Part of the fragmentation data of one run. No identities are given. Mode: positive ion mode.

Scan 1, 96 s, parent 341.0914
ms2 = [(80.950,5),(91.056,6),(91.067,6),(228.097,16),(229.030,12),(341.095,100)]

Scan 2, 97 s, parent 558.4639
ms2 = [(88.113,3),(89.054,2),(89.065,3),(90.063,3),(131.064,4),(133.086,15),(133.103,5),(134.088,9),(135.087,5),(177.119,6),(178.116,11),(179.123,4),(283.180,5),(284.171,10),(285.179,4),(371.226,16),(372.057,5),(372.229,58),(373.234,100),(498.244,4),(541.404,13),(541.431,5)]

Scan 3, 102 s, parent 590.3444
ms2 = [(59.064,1),(88.113,26),(89.061,1),(100.115,1),(165.026,1),(177.102,1),(183.040,4),(229.001,12),(373.274,1),(379.116,3),(389.281,1),(417.150,1),(435.143,3),(435.171,30),(446.201,1),(491.229,12),(493.406,6),(496.507,2),(510.438,11),(530.090,1),(530.122,8),(530.179,1),(532.320,2),(532.341,4),(573.284,3),(573.320,1),(573.344,1),(590.349,100)]

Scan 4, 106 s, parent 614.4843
ms2 = [(89.058,3),(133.084,5),(177.112,3),(221.143,1),(265.169,1),(309.189,1),(327.200,1),(371.221,1),(415.253,20),(496.150,1),(532.333,2),(553.426,1),(554.191,1),(555.160,4),(597.454,8),(612.536,1),(614.481,100)]

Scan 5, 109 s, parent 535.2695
ms2 = [(59.063,21),(119.085,12),(120.087,7),(133.071,7),(414.949,14),(419.231,7),(475.294,4),(477.208,5),(518.260,28),(518.292,8),(535.267,100)]

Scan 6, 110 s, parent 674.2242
ms2 = [(555.162,7),(557.156,3),(557.179,2),(594.172,2),(614.180,100),(614.333,4),(616.178,47),(616.220,4),(638.159,4),(674.224,13)]

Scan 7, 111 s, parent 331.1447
ms2 = [(98.985,14),(149.024,7),(150.023,3),(174.987,3),(176.989,9),(193.111,5),(205.100,12),(220.122,77),(223.148,3),(234.139,4),(235.148,100),(254.992,4),(295.187,3),(313.138,12),(314.149,3)]

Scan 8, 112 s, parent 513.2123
ms2 = [(184.075,4),(250.992,4),(457.148,100),(495.353,6),(513.216,37)]

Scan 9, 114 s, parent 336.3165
ms2 = [(89.062,33),(133.087,9),(151.096,100),(169.161,2),(235.191,7),(262.980,3),(301.289,7),(318.304,3),(319.286,53),(319.321,3)]

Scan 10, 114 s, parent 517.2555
ms2 = [(104.111,2),(105.068,7),(119.053,7),(119.087,28),(133.063,5),(161.021,3),(203.205,4),(374.964,8),(458.288,39),(517.256,100)]

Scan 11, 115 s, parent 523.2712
ms2 = [(59.063,26),(523.268,100)]

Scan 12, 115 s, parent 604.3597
ms2 = [(88.113,20),(544.160,3),(604.363,100)]

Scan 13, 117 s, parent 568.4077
ms2 = [(104.108,2),(184.074,13),(492.341,7),(510.354,100),(568.409,12)]

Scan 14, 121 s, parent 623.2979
ms2 = [(86.095,1),(104.110,8),(104.124,1),(132.143,1),(177.923,2),(195.930,1),(251.959,2),(310.030,1),(324.187,1),(430.167,3),(430.208,1),(448.182,4),(448.202,1),(485.409,1),(492.324,4),(492.356,10),(496.753,1),(504.214,1),(504.229,2),(507.255,18),(563.258,3),(563.276,19),(563.324,1),(593.739,5),(606.379,2),(623.296,100)]

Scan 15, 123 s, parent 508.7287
ms2 = [(57.077,2),(88.112,100),(100.113,11),(104.109,4),(141.067,3),(184.077,3),(223.051,16),(384.864,4),(435.156,16),(453.122,53)]

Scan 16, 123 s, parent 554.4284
ms2 = [(133.084,8),(255.230,100),(327.200,17),(420.194,14),(451.208,16),(451.225,10),(453.110,7),(456.137,3),(457.148,17),(481.165,4),(509.178,16),(509.207,7),(513.212,15),(537.398,18),(537.415,7)]

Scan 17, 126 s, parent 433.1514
ms2 = [(57.074,1),(83.053,1),(117.009,1),(119.083,1),(129.005,1),(135.089,1),(144.052,1),(147.116,4),(147.132,2),(159.083,2),(213.162,1),(215.147,4),(223.052,7),(241.063,1),(241.218,1),(244.997,4),(245.007,1),(271.208,2),(279.111,6),(297.128,1),(318.193,4),(321.027,11),(321.049,1),(335.156,1),(335.181,3),(377.092,22),(377.124,1),(433.155,100)]

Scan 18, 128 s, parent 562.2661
ms2 = [(74.096,3),(119.086,5),(147.018,3),(279.118,6),(321.031,19),(335.178,2),(377.090,70),(411.180,3),(431.774,4),(433.153,100),(441.211,2),(489.211,42),(502.263,4),(506.194,4),(531.267,13)]

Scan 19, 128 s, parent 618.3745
ms2 = [(88.113,26),(531.268,1),(531.290,1),(559.172,1),(616.409,1),(618.378,100)]

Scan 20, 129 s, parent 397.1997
ms2 = [(69.033,2),(91.053,1),(111.044,5),(117.068,4),(119.085,36),(129.055,1),(133.065,4),(135.081,4),(207.099,8),(256.962,7),(263.123,13),(263.138,6),(263.153,2),(397.196,100)]

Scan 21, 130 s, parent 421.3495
ms2 = [(89.061,8),(133.083,26),(177.116,9),(198.947,12),(239.148,49),(257.003,11),(257.025,7),(300.988,8),(361.214,100),(421.347,86)]

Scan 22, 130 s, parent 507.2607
ms2 = [(147.020,8),(321.029,21),(322.032,17),(376.909,2),(377.089,37),(378.094,67),(433.152,10),(434.156,44),(490.217,100)]

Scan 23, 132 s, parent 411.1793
ms2 = [(133.064,29),(308.153,11),(310.170,100),(327.066,12),(351.183,13),(351.210,11),(370.203,15),(411.178,51)]

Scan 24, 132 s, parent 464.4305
ms2 = [(67.055,3),(69.074,8),(88.113,57),(198.050,7),(289.174,2),(292.298,100),(310.293,11),(310.308,63),(390.269,27),(429.079,10),(431.082,8),(446.304,87),(447.132,3),(464.431,72)]

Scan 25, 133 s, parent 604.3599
ms2 = [(74.098,11),(119.084,12),(133.063,2),(279.121,1),(307.121,2),(397.198,2),(411.174,3),(439.337,2),(524.433,4),(524.468,2),(531.146,3),(531.169,3),(531.249,1),(531.272,37),(595.914,2),(604.358,100)]

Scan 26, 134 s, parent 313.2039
ms2 = [(91.056,62),(121.031,4),(137.101,4),(149.023,94),(205.087,18),(271.128,5),(295.194,100),(295.229,13),(296.183,4)]

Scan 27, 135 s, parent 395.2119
ms2 = [(89.060,22),(90.061,5),(107.074,2),(124.993,4),(133.085,17),(134.084,6),(134.096,4),(151.094,2),(156.976,14),(158.994,2),(178.110,3),(181.045,6),(195.123,80),(195.154,8),(196.127,56),(295.196,6),(313.169,48),(354.194,27),(354.218,10),(377.230,5),(378.328,100)]

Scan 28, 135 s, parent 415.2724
ms2 = [(295.194,100),(355.215,19),(415.277,12)]

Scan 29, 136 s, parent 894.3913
ms2 = [(521.139,6),(594.165,12),(638.155,84),(656.170,6),(891.542,2),(894.395,100)]

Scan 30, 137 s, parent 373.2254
ms2 = [(67.055,5),(95.084,2),(246.227,33),(264.243,6),(295.175,4),(295.195,100),(300.284,72),(313.208,23),(315.160,11),(338.279,21),(338.309,4),(355.210,40),(355.244,4),(356.111,58),(356.131,12),(356.289,20),(356.326,16),(357.070,16)]

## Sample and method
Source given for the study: Homo sapiens
Study: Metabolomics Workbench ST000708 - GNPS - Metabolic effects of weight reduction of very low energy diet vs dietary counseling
